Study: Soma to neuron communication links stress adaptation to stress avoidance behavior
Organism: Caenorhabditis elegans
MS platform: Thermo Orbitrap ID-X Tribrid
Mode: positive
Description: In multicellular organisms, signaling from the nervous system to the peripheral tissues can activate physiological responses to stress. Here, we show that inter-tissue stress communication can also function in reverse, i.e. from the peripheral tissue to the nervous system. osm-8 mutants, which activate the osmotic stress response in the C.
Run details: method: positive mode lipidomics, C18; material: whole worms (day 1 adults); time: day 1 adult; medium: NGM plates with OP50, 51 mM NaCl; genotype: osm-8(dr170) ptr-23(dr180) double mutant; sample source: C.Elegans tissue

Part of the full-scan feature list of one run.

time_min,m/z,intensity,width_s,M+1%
19.16,650.6444,1.3e6,6,45
19.16,702.6366,8.5e5,9,49
19.16,812.6542,5.2e5,6,74
19.16,725.7128,4.2e5,11,-
19.16,810.6595,2.4e5,9,-
19.16,864.7649,2.1e5,11,85
19.16,836.6755,1.7e5,15,58
19.18,712.6808,1.2e6,8,51
19.18,760.6443,4.9e5,15,51
19.18,674.6446,2.5e5,6,-
19.18,788.6763,2.3e5,11,-
19.18,596.5973,2.0e5,9,47
19.18,734.6619,1.3e5,14,-
19.21,626.6080,4.9e5,6,-
19.21,856.6786,2.3e5,8,52
19.21,926.7808,1.4e5,8,-
19.23,750.6593,1.2e6,9,48
19.23,862.6913,4.7e5,6,70
19.23,727.5843,3.3e5,8,45
19.28,938.7225,1.1e6,8,66
19.28,966.7507,4.7e5,12,72
19.31,753.5998,5.6e5,6,50
19.31,798.6604,4.4e5,9,49
19.31,789.6714,3.4e5,6,49
19.31,818.7228,3.2e5,6,-
19.31,900.7643,1.6e5,21,78
19.33,710.6290,9.0e5,9,50
19.33,784.7178,8.2e5,6,-
19.33,755.6655,6.7e5,6,-
19.33,719.5946,5.4e5,6,-
19.33,738.6609,4.0e5,8,46
19.36,964.7388,1.4e6,6,66
19.36,676.6598,7.0e5,6,-
19.36,992.7700,4.6e5,5,60
19.36,852.7071,2.5e5,11,58
19.36,698.6308,1.4e5,8,-
19.38,1055.2972,1.2e6,6,83
19.38,1054.2965,1.1e6,6,-
19.38,824.6760,6.7e5,8,59
19.38,1095.3232,6.0e5,6,97
19.38,664.6603,5.5e5,6,-
19.38,918.8114,2.9e5,9,-
19.38,1008.7989,2.8e5,9,88
19.38,862.7489,2.1e5,15,69
19.41,774.6601,9.9e5,17,52
19.41,928.7381,7.8e5,5,49
19.41,786.6602,7.7e5,9,49
19.41,890.7799,6.5e5,9,60
19.41,724.6355,3.3e5,5,-
19.41,792.7072,3.1e5,9,54
19.41,926.7230,2.7e5,8,-
19.41,905.6622,2.0e5,5,-
19.41,982.7827,1.5e5,14,99
19.41,870.6938,1.4e5,9,-
19.43,896.7482,9.4e5,6,59
19.43,868.7172,7.2e5,6,68
19.43,662.6445,4.0e5,6,-
19.43,700.6598,3.2e5,9,40
19.43,732.7218,2.4e5,6,-
19.43,460.3267,2.3e5,14,-
19.43,444.2953,2.0e5,15,-
19.43,690.6757,2.0e5,8,-
19.43,928.7964,2.0e5,15,77
19.43,807.7269,1.9e5,8,-
19.43,474.3422,1.8e5,126,-
19.43,449.2939,1.5e5,100,-
19.46,812.6749,1.5e6,15,-
19.46,652.6599,5.7e5,6,-
19.46,850.6911,4.9e5,14,68
19.46,664.6239,4.4e5,6,-
19.46,374.2535,3.6e5,38,-
19.46,490.3372,2.5e5,78,-
19.46,914.7800,2.5e5,12,83
19.46,426.2696,1.5e5,53,-
19.49,1032.7983,6.5e5,6,72
19.51,964.7385,1.2e6,6,-
19.54,726.6965,1.0e6,8,50
19.54,664.6599,8.4e5,6,52
19.54,844.6778,1.6e5,11,-
19.56,813.6794,5.3e5,8,-
19.56,753.5997,3.8e5,6,-
19.56,778.6783,1.6e5,8,-
19.56,702.6389,1.5e5,6,-
19.59,914.7224,1.5e6,8,63
19.59,888.7068,1.5e6,6,70
19.59,776.6761,1.1e6,8,-
19.59,904.7956,4.5e5,18,63
19.59,741.6000,3.8e5,11,38
19.59,840.7077,2.6e5,9,-
19.59,850.7485,1.5e5,21,53
19.61,690.6390,1.5e6,6,46
19.61,726.6755,1.0e6,5,-
19.61,718.6704,8.5e5,6,49
19.61,752.6757,7.3e5,8,53
19.61,760.7173,4.6e5,5,-
19.61,650.6443,3.0e5,6,-
19.61,731.6657,2.7e5,6,-
19.61,888.7644,2.7e5,12,79
19.61,729.6002,2.5e5,6,-
19.61,879.7836,2.3e5,9,38
19.61,805.6310,2.0e5,9,-
19.64,828.7050,5.4e5,14,-
19.64,754.7066,4.6e5,6,-
19.64,794.7230,2.0e5,8,74
19.64,684.6132,2.0e5,11,-
19.66,876.7068,1.4e6,11,62
19.66,996.7983,4.1e5,11,62
19.66,881.6616,1.5e5,8,46
19.69,704.6912,1.4e6,6,53
19.69,746.7381,1.2e6,5,50
19.69,968.7698,1.1e6,6,67
19.69,626.6079,9.2e5,6,-
19.69,654.6395,7.3e5,9,-
19.69,609.5813,6.5e5,9,-
19.69,696.6860,6.1e5,6,55
19.69,760.7535,4.9e5,6,-
19.69,945.6938,3.8e5,6,-
19.69,710.7017,2.5e5,11,-
19.71,678.6763,5.9e5,9,60
19.71,858.6941,3.4e5,6,-
19.74,832.7383,1.5e6,6,66
19.74,803.6865,1.0e6,6,33
19.74,846.7538,7.7e5,8,-
19.74,892.7958,4.7e5,11,70
19.74,652.6236,2.5e5,12,41
19.76,1128.3153,1.3e6,6,108
19.76,930.7536,1.1e6,9,70
19.76,812.6757,7.3e5,8,59
19.76,1170.3425,6.5e5,6,97
19.76,728.6547,5.4e5,9,-
19.76,876.7644,2.9e5,36,71
19.76,931.8142,2.0e5,20,-
19.76,1022.8138,1.8e5,14,-
19.76,866.7796,1.7e5,11,-
19.79,838.6912,1.6e6,6,68
19.79,864.7069,1.1e6,17,57
19.79,1010.8140,6.7e5,8,61
19.79,666.6756,5.4e5,11,43
19.79,1016.8038,5.0e5,6,-
19.79,994.7857,3.6e5,9,58
19.79,907.6776,3.5e5,9,65
19.79,712.6448,2.2e5,14,47
19.79,1097.9185,1.8e5,11,-
19.79,942.8100,1.5e5,27,89
19.79,1111.9350,1.4e5,21,-
19.81,890.7225,1.4e6,18,65
19.81,716.6549,1.1e6,6,56
19.81,706.6705,6.9e5,8,64
19.81,748.7173,5.0e5,8,56
19.81,744.6863,4.6e5,6,61
19.81,786.7332,3.5e5,6,-
19.81,719.6655,3.1e5,6,-
19.81,683.5946,2.2e5,6,-
19.81,793.6311,2.1e5,9,56
19.81,762.7323,2.0e5,6,-
19.81,757.6837,1.7e5,8,-
19.84,702.6756,4.6e5,8,54
19.84,984.7987,4.0e5,8,68
19.84,661.6126,2.3e5,6,-
19.84,928.7950,2.2e5,18,-
19.84,772.7534,2.1e5,6,65
19.84,730.7070,1.8e5,6,-
19.84,859.7574,1.7e5,12,-
19.87,820.7385,1.1e6,8,51
19.87,755.6153,7.4e5,8,50
19.89,827.6948,1.0e6,8,-
19.89,921.6935,1.9e5,9,-
19.92,781.6311,1.1e6,8,52
19.92,847.7570,8.1e5,8,-
19.92,918.8113,6.5e5,9,70
19.92,890.7802,5.7e5,11,49
19.92,946.8427,3.3e5,8,-
19.92,922.7844,2.4e5,8,-
19.92,956.8271,1.6e5,8,-
19.92,450.3575,1.4e5,216,-
19.94,624.6282,3.3e5,9,-
19.94,857.6624,2.2e5,8,50
19.94,921.8288,1.4e5,12,-
19.97,736.7175,1.2e6,5,54
19.97,649.6126,8.3e5,6,-
19.97,933.6932,7.6e5,9,-
19.97,998.8144,6.0e5,9,62
19.97,954.7539,5.6e5,6,65
19.97,807.6467,3.1e5,11,57
19.97,873.7728,2.7e5,14,-
19.97,883.6776,2.7e5,8,61
19.97,908.7583,2.3e5,14,-
19.97,704.6548,1.9e5,14,-
19.97,885.7727,1.5e5,20,-
19.99,279.1590,7.1e5,327,-
19.99,767.6931,3.2e5,9,-
19.99,640.6236,2.9e5,8,-
19.99,710.7016,2.8e5,8,-
19.99,819.6466,2.1e5,12,56
19.99,809.7415,1.8e5,6,-
19.99,548.3790,1.5e5,88,-
20.02,675.6281,1.6e6,6,52
20.02,664.6599,1.5e6,9,50
20.02,733.6812,1.3e6,6,-
20.02,734.7381,1.1e6,9,56
20.02,697.6100,1.1e6,5,54
20.02,834.7540,9.8e5,11,53
20.02,690.6754,7.2e5,8,68
20.02,647.6333,5.9e5,9,51
20.02,769.6311,5.8e5,8,62
20.02,748.7180,3.8e5,6,-
20.02,728.6913,3.6e5,6,-
20.02,794.7141,3.3e5,9,-
20.02,718.7065,2.6e5,8,68
20.04,1203.3344,1.5e6,6,114
20.04,1202.3336,1.1e6,6,-
20.04,760.7537,4.4e5,6,53
20.04,1244.3613,4.0e5,6,-
20.04,932.8269,3.7e5,15,75
20.04,845.6624,2.2e5,12,71
20.04,386.2899,1.4e5,35,-
20.07,906.8111,5.7e5,8,64
20.07,947.7094,5.7e5,6,-
20.07,916.7955,4.6e5,18,51
20.07,878.7796,3.5e5,14,60
20.07,983.7810,3.1e5,6,-
20.07,870.7426,2.5e5,8,-
20.07,864.7638,2.5e5,17,57
20.07,944.8254,2.4e5,15,50
20.07,1018.8184,1.8e5,18,-
20.07,940.7953,1.5e5,17,-
20.07,960.8584,1.5e5,43,-
20.07,516.3529,1.4e5,24,-
20.07,342.2273,1.4e5,76,-
20.09,781.6311,1.3e6,8,50
20.09,1025.8332,4.0e5,6,-
20.09,1024.8294,3.8e5,8,-
20.09,962.8160,2.1e5,18,62
20.09,896.7607,2.1e5,8,-
20.09,937.8043,1.9e5,14,-
20.09,886.7486,1.4e5,9,-
20.12,968.7700,9.6e5,11,79
20.12,726.6604,4.1e5,8,54
20.12,909.6939,2.6e5,9,-
20.12,910.6969,2.5e5,6,-
20.12,899.7886,2.3e5,18,-
20.12,833.6624,2.1e5,12,63
20.12,871.6780,2.1e5,18,64
20.12,996.8006,2.0e5,9,-
20.12,358.2586,1.9e5,92,-
20.12,897.6934,1.7e5,11,-
20.12,975.8197,1.6e5,6,-
20.14,718.6705,1.4e6,8,47
20.14,661.6493,1.4e6,6,61
20.14,719.7020,9.3e5,6,-
20.14,781.7111,6.6e5,8,-
20.14,822.7543,6.2e5,6,51
20.14,746.7023,4.9e5,8,-
20.14,788.7488,4.5e5,8,65
20.14,724.7177,3.9e5,5,-
20.14,802.7646,2.6e5,6,-
20.14,858.7436,2.5e5,12,-
20.14,988.8323,2.2e5,17,71
20.17,994.8188,4.7e5,6,76
20.17,924.7976,4.6e5,26,-
20.17,920.8262,3.6e5,9,69
20.17,884.7605,3.3e5,11,-
20.17,930.8109,3.2e5,9,-
20.17,923.7092,2.5e5,9,-
20.17,859.6780,2.3e5,9,81
20.17,1081.9244,1.5e5,8,-
20.17,1095.9398,1.5e5,8,-
20.19,732.7228,1.2e6,6,44
20.19,788.7850,1.0e6,5,52
20.19,832.7200,5.5e5,6,-
20.19,894.8084,1.7e5,18,-
20.19,458.3110,1.7e5,64,-
20.22,795.6467,1.4e6,8,64
20.22,1012.8303,3.6e5,23,85
20.22,402.2847,2.8e5,131,-
20.22,448.3266,1.6e5,76,-
20.22,912.7652,1.5e5,6,-
20.25,740.6759,9.9e5,5,59
20.25,959.7881,8.2e5,11,-
20.25,996.8343,7.0e5,6,-
20.25,821.6627,3.7e5,9,66
20.25,416.3004,2.6e5,96,-
20.25,935.7095,2.5e5,9,-
20.25,948.7890,2.3e5,17,-
20.25,393.2907,2.1e5,152,-
20.25,1020.8340,2.1e5,8,-
20.25,1000.8310,1.9e5,12,-
20.25,924.7128,1.6e5,8,-
20.27,972.8009,8.2e5,11,85
20.27,886.7809,6.5e5,25,66
20.27,928.7944,2.6e5,8,-
20.27,730.7069,2.6e5,8,-
20.27,949.7251,1.7e5,8,-
20.27,280.1623,1.5e5,181,-
20.30,783.6465,7.6e5,8,46
20.30,970.7852,6.7e5,14,-
20.30,734.7015,6.0e5,6,-
20.30,744.6858,5.9e5,8,57
20.30,722.6841,5.5e5,6,-
20.30,776.7487,5.3e5,6,-
20.30,685.6099,5.1e5,8,54
20.30,736.7180,4.8e5,11,54
20.30,777.7522,4.6e5,6,-
20.30,885.6932,4.0e5,11,-
20.30,736.7534,3.0e5,12,-
20.30,390.2848,2.4e5,92,-
20.30,947.8443,1.6e5,34,-
20.30,601.4713,1.5e5,38,-
20.32,809.6622,9.4e5,6,-
20.32,950.8169,8.6e5,9,65
20.32,910.7748,4.6e5,11,-
20.32,446.3109,3.7e5,64,-
20.32,450.3059,3.5e5,79,-
20.32,926.7800,2.5e5,8,-
20.32,430.3160,1.9e5,84,-
20.32,948.8574,1.8e5,14,-
20.32,465.3766,1.5e5,78,-
20.32,356.2430,1.4e5,40,-
20.32,492.3164,1.4e5,43,-
20.35,901.8042,9.5e5,8,-
20.35,984.8002,7.9e5,8,99
20.35,836.6808,2.6e5,6,-
20.35,984.8336,2.5e5,11,56
20.35,434.3109,2.5e5,55,-
20.35,520.3476,2.3e5,32,-
20.35,732.6854,1.9e5,6,-
20.37,976.8320,9.4e5,6,59
20.37,911.7087,4.3e5,6,-
20.37,847.6776,3.3e5,11,70
20.37,835.6775,3.1e5,9,-
20.37,488.3579,1.6e5,64,-
20.37,362.2536,1.4e5,286,-
20.37,415.2113,1.4e5,81,-
20.40,1352.3705,1.5e6,5,-
20.40,837.7725,6.6e5,8,-
20.40,797.6627,4.3e5,14,-
20.40,1010.8491,2.7e5,8,-
20.40,934.8415,2.6e5,9,-
20.40,861.6927,2.3e5,12,74
20.40,906.8113,1.9e5,14,-
20.40,450.2694,1.3e5,21,-
20.42,720.7207,1.5e6,6,47
20.42,675.6646,1.1e6,6,47
20.42,939.8193,9.9e5,8,-
20.42,738.7330,9.2e5,6,-
20.42,651.6283,6.3e5,5,-
20.42,718.7071,5.6e5,6,-
20.42,873.6937,5.3e5,6,40
20.42,1097.9555,5.3e5,9,63
20.42,1083.9393,5.2e5,6,78
20.42,798.6660,3.7e5,6,-
20.42,406.2797,3.5e5,108,-
20.42,734.7211,1.8e5,6,-
20.42,486.3423,1.6e5,58,-
20.45,809.6623,1.0e6,6,64
20.45,927.8193,8.8e5,17,-
20.45,805.7826,8.4e5,6,-
20.45,703.6594,7.3e5,6,-
20.45,961.8021,7.1e5,9,-
20.45,990.8478,6.4e5,11,72
20.45,1004.8633,4.5e5,8,-
20.45,432.3316,2.7e5,82,-
20.45,1002.8471,2.4e5,9,80
20.45,504.3528,2.2e5,81,-
20.45,914.7819,1.8e5,6,-
20.45,428.3004,1.8e5,21,-
20.45,418.3160,1.5e5,47,-
20.48,926.8157,9.1e5,20,-
20.48,746.7017,6.1e5,6,-
20.48,1016.8638,2.8e5,9,64
20.48,476.3215,2.7e5,60,-
20.48,424.3631,2.2e5,150,-
20.48,419.2829,1.6e5,6,-
20.50,851.7887,1.2e6,8,-
20.50,998.8491,9.9e5,8,71
20.50,974.8169,6.4e5,8,58
20.50,887.7086,5.4e5,8,-
20.50,986.8167,3.7e5,9,87
20.50,1099.9708,3.7e5,6,-
20.50,932.8258,3.3e5,11,37
20.50,508.3478,1.6e5,38,-
20.53,682.6704,8.0e5,6,-
20.53,747.7327,4.8e5,5,-
20.53,733.7223,3.7e5,12,-
20.53,665.6439,3.7e5,6,-
20.53,751.5614,3.5e5,93,34
20.53,753.7522,3.3e5,8,-
20.53,534.3633,2.4e5,21,-
20.55,964.8322,1.3e6,6,56
20.55,823.6783,1.0e6,8,59
20.55,506.3321,2.8e5,204,-
20.55,502.3372,2.2e5,82,-
20.55,376.2692,2.1e5,209,-
20.55,394.2795,1.9e5,38,-
20.55,462.3422,1.5e5,15,-
20.55,557.4450,1.4e5,35,-
20.55,900.7124,1.4e5,15,-
20.58,838.7851,8.0e5,6,47
20.58,849.6936,5.7e5,9,54
20.60,913.7243,4.6e5,6,49
